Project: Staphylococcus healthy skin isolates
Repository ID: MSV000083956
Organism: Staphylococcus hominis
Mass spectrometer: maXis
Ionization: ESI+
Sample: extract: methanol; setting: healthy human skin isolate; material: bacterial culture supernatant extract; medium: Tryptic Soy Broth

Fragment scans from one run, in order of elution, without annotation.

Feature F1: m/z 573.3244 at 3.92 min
+++ (>50%) | 229.1539
++ (15-50%) | 219.0774 344.1770
+ (<15%) | 171.0742 230.1009 243.1227 244.1644 247.0612 251.1501 315.1697

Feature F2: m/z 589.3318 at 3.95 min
+++ (>50%) | 229.1545 326.2074 347.1336
++ (15-50%) | 116.0702 183.1467 184.0714 230.1081 245.1085 264.1362 472.2165

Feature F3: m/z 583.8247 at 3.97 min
+++ (>50%) | 344.1825
++ (15-50%) | 116.0710 199.1069 213.1478 214.1604 227.1034 229.1574 241.1576 342.1852 360.2002

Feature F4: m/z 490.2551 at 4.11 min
+++ (>50%) | 229.1558
++ (15-50%) | 359.1573
+ (<15%) | 116.0682 171.1533 199.1350 229.1213 230.1600 234.1184 263.1386 424.7042

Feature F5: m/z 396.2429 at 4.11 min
+++ (>50%) | 212.1159 229.1550 353.1855
++ (15-50%) | 116.0674 183.0990 185.1108 211.1449 223.0867 325.2081 326.2018

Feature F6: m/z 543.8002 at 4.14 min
+++ (>50%) | 116.0717
++ (15-50%) | 117.0760 229.1535
+ (<15%) | 184.1524 211.1372 233.1419 245.1241 284.1682 337.2165 358.2018

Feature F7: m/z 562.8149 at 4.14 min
+++ (>50%) | 116.0684 171.1471 199.1442 227.1015 229.1541 245.1183 344.1750 398.1913
++ (15-50%) | 118.0874 244.1294

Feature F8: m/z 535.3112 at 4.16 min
+++ (>50%) | 116.0752 180.0967 293.1942 535.3168
++ (15-50%) | 211.1420 229.1510 265.1913 294.1865 321.1894 533.2844

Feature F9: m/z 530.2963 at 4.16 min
+++ (>50%) | 229.1520
++ (15-50%) | 150.0554 162.0537 215.1325 233.1368 328.1328 374.2100 376.2285 397.1119 455.1656

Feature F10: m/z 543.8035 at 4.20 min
+++ (>50%) | 116.0708
++ (15-50%) | 229.1526
+ (<15%) | 117.0718 183.1467 230.1588 233.1396 245.0970 261.1372 365.1557 473.2799

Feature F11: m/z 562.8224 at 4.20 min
+++ (>50%) | 229.1522 344.1821
++ (15-50%) | 199.1010 199.1369 227.0999 246.1276 455.2666 473.2860 546.2971 561.2781

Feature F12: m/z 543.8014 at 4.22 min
+++ (>50%) | 116.0703
++ (15-50%) | 183.1469 229.1538 392.1659
+ (<15%) | 213.1609 215.1351 283.1048 326.2077 395.2561 486.2607

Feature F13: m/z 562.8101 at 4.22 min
+++ (>50%) | 118.0873 171.1429 229.1522 342.1810 344.1849
++ (15-50%) | 199.1465 230.1088 245.1296 247.1143 344.1374

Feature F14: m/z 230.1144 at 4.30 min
+++ (>50%) | 181.0961 230.1169
++ (15-50%) | 95.0854 153.0638 183.1159 184.1161 189.1148 212.1135 215.1184
+ (<15%) | 213.0927

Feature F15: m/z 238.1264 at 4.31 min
+++ (>50%) | 238.1246
++ (15-50%) | 163.0763
+ (<15%) | 163.1047 164.0703 194.0980 209.0809 220.1156

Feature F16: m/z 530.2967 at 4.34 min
+++ (>50%) | 200.0666 229.1543
++ (15-50%) | 201.0765 230.1554 244.1171 264.0962 271.1407 299.1382 300.1370 530.3010

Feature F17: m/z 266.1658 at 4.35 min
+++ (>50%) | 247.1786
++ (15-50%) | 137.1135 138.1113 219.1652
+ (<15%) | 85.1011 209.1058 247.1119

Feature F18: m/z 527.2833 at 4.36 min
+++ (>50%) | 200.0701 229.1514 299.1389
++ (15-50%) | 133.0851 172.0676 201.0791 230.1576 300.1451 339.1857 392.2059

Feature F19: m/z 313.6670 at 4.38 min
+++ (>50%) | 116.0685
++ (15-50%) | 116.0458 189.0414 196.0918 231.1132 273.1314 301.1340
+ (<15%) | 194.0455 205.0764 302.1215

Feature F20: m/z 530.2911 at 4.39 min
+++ (>50%) | 229.1520
++ (15-50%) | 169.1356 230.1627 530.2842
+ (<15%) | 201.1236 267.1683 273.0963 284.1443 297.9425 479.2323

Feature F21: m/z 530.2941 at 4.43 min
+++ (>50%) | 229.1507
++ (15-50%) | 116.0771 170.1449 172.1132 177.1154 183.1464 237.1657 244.1272 251.0978 302.1417

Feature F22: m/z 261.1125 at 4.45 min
+++ (>50%) | 261.1150
++ (15-50%) | 136.0789 233.8013
+ (<15%) | 132.1262 229.2571

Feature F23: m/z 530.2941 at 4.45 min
+++ (>50%) | 229.1546
++ (15-50%) | 155.0801 183.1499 213.1541 215.1420 244.1312 270.1524 278.1463 284.1805 302.1403

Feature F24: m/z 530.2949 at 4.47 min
+++ (>50%) | 229.1508
++ (15-50%) | 103.0543 183.1142 184.0724 223.1387 230.1563 283.1458 338.1901 490.2561 528.3245

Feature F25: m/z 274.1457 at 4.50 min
+++ (>50%) | 274.1428
++ (15-50%) | 168.0834 186.0894 222.0179
+ (<15%) | 172.0738 215.1122 237.1844 252.1232 267.0901 272.1748

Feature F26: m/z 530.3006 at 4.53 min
+++ (>50%) | 229.1555 530.2928
++ (15-50%) | 170.1229 183.1270 200.0305 334.1813 341.2216 377.1331 460.1900 528.2881

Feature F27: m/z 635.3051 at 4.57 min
+++ (>50%) | 233.1303 357.1774 520.2448 635.3020
++ (15-50%) | 229.1562 358.1786 376.1940 421.3339 521.2415 577.2730

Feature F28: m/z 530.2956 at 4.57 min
+++ (>50%) | 229.1547 530.2962
++ (15-50%) | 171.1070 182.9921 246.7562 249.1533 302.1407 331.6671 397.2332 455.2880

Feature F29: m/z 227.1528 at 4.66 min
+++ (>50%) | 227.1519
+ (<15%) | 136.1007 171.1103 181.0971 182.0518 210.9367 212.1174

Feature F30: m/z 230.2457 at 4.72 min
+++ (>50%) | 181.0980 230.2439
++ (15-50%) | 129.1088
+ (<15%) | 119.0803 140.0999 212.0985 214.1017

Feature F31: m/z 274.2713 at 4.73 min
+++ (>50%) | 106.0879 217.0685 240.1238
++ (15-50%) | 106.0651 197.0602

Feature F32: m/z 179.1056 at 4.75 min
+++ (>50%) | 179.1033
++ (15-50%) | 159.0903
+ (<15%) | 123.0948

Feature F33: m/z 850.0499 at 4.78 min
+++ (>50%) | 807.9999
++ (15-50%) | 675.9791 809.0032 850.0411
+ (<15%) | 232.9224 236.9616 248.9166 299.9348 328.9559 807.9029

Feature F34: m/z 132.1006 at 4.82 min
+++ (>50%) | 132.1036
++ (15-50%) | 88.0123
+ (<15%) | 86.0945 97.0603

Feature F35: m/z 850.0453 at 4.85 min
+++ (>50%) | 808.0057
++ (15-50%) | 675.9819 809.0058 850.0504
+ (<15%) | 219.1183 293.1733 517.2666 543.9659 563.9723 693.9924

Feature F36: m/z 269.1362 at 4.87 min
+++ (>50%) | 269.1352
+ (<15%) | 137.1539 165.1603 189.1668 251.1144 258.8781

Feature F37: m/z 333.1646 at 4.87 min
+++ (>50%) | 174.1156 279.2458
++ (15-50%) | 166.0860 212.1034 220.1233 266.0196

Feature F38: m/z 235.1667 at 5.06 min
+++ (>50%) | 235.1641
+ (<15%) | 193.1147

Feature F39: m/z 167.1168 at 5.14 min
+++ (>50%) | 167.1167
++ (15-50%) | 84.9623 108.0423 120.0825 125.9756 161.9384 162.0080
+ (<15%) | 95.0700

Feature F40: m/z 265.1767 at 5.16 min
+++ (>50%) | 86.0959 166.0804 213.9619 249.1884
++ (15-50%) | 190.9581

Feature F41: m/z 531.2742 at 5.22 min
+++ (>50%) | 119.0861
++ (15-50%) | 531.2729
+ (<15%) | 133.0591 229.1558 235.1406 263.1220 281.1402 397.2168 411.1777 415.2107

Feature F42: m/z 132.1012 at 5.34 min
+++ (>50%) | 132.1042
++ (15-50%) | 86.0957

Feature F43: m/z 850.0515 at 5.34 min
+++ (>50%) | 807.9988
++ (15-50%) | 809.0012 850.0394
+ (<15%) | 255.9774 319.9314 368.9968 431.9371 432.9308 591.9604 675.9765

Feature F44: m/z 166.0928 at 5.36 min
+++ (>50%) | 166.0893
++ (15-50%) | 95.0484 105.0326 120.0789
+ (<15%) | 124.0862 125.9877 139.0908 143.9776 144.9714 162.0144

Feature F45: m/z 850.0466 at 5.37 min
+++ (>50%) | 807.9982 850.0366
++ (15-50%) | 543.9573
+ (<15%) | 175.9970 245.9371 319.9405 676.0019 808.9838 809.0146 810.0353

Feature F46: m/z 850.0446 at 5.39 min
+++ (>50%) | 808.0032 850.0439
++ (15-50%) | 227.9274 563.9644 675.9818 807.9075 808.9940
+ (<15%) | 316.1495 318.9178 807.0804

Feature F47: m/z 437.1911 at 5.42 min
+++ (>50%) | 437.1892
++ (15-50%) | 200.8594
+ (<15%) | 165.0097 225.1593 226.8300 233.1169 235.0633 386.1102 418.9695 421.2401

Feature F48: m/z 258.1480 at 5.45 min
+++ (>50%) | 97.0617 103.0703 146.0818 156.0491 156.0673 188.9779 197.1050 212.1404 219.1102 243.2007

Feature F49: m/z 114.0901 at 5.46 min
+++ (>50%) | 114.0897
++ (15-50%) | 90.9358

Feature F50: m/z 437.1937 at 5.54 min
+++ (>50%) | 437.1887
++ (15-50%) | 314.1516
+ (<15%) | 102.0587 165.0818 229.0923 289.2466 323.1562 375.1114 392.1921 398.1673

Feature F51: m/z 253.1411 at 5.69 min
+++ (>50%) | 253.1393
+ (<15%) | 133.9397 165.0560 167.1212 190.1332 197.0882 199.0915 221.0922 237.2261 247.0419

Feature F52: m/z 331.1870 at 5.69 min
+++ (>50%) | 331.1906
+ (<15%) | 133.0859 219.9279 270.1346 270.9307 273.1665 289.1171 293.1819 313.2354 326.1047

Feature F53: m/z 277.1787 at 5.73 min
+++ (>50%) | 221.1175 277.1755
++ (15-50%) | 108.9922 137.0662 165.0462 194.1008 221.0712 222.1135 264.1762
+ (<15%) | 193.1237

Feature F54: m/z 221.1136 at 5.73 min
+++ (>50%) | 165.0560 193.1178
++ (15-50%) | 163.0815 164.9305 175.1114 179.0711 219.1074
+ (<15%) | 216.9665

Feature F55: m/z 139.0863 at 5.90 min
+++ (>50%) | 139.0887
++ (15-50%) | 121.0778
+ (<15%) | 97.9889 98.9856

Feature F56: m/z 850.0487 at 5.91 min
+++ (>50%) | 808.0064
++ (15-50%) | 299.9432 675.9754 807.8500 807.9068 809.0039 850.0514
+ (<15%) | 439.2911 788.7565 808.9060

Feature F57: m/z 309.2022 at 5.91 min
+++ (>50%) | 221.1146 309.2015
++ (15-50%) | 85.0286 115.0381 175.1107 179.1097 239.1278 253.1498 277.1919 290.1021

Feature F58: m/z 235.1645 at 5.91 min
+++ (>50%) | 235.1673
++ (15-50%) | 179.1044
+ (<15%) | 107.8559 180.1138 190.1156 191.1740 222.1781

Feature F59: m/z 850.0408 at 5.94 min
+++ (>50%) | 807.9985 850.0357
++ (15-50%) | 175.9735 319.9293 809.0076
+ (<15%) | 344.9435 655.9798 678.2209 807.9088 808.9016

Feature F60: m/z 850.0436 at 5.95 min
+++ (>50%) | 808.0042
++ (15-50%) | 809.0237 850.0472
+ (<15%) | 175.9815 248.9218 447.9445 675.9168 675.9806 808.9595 809.9545
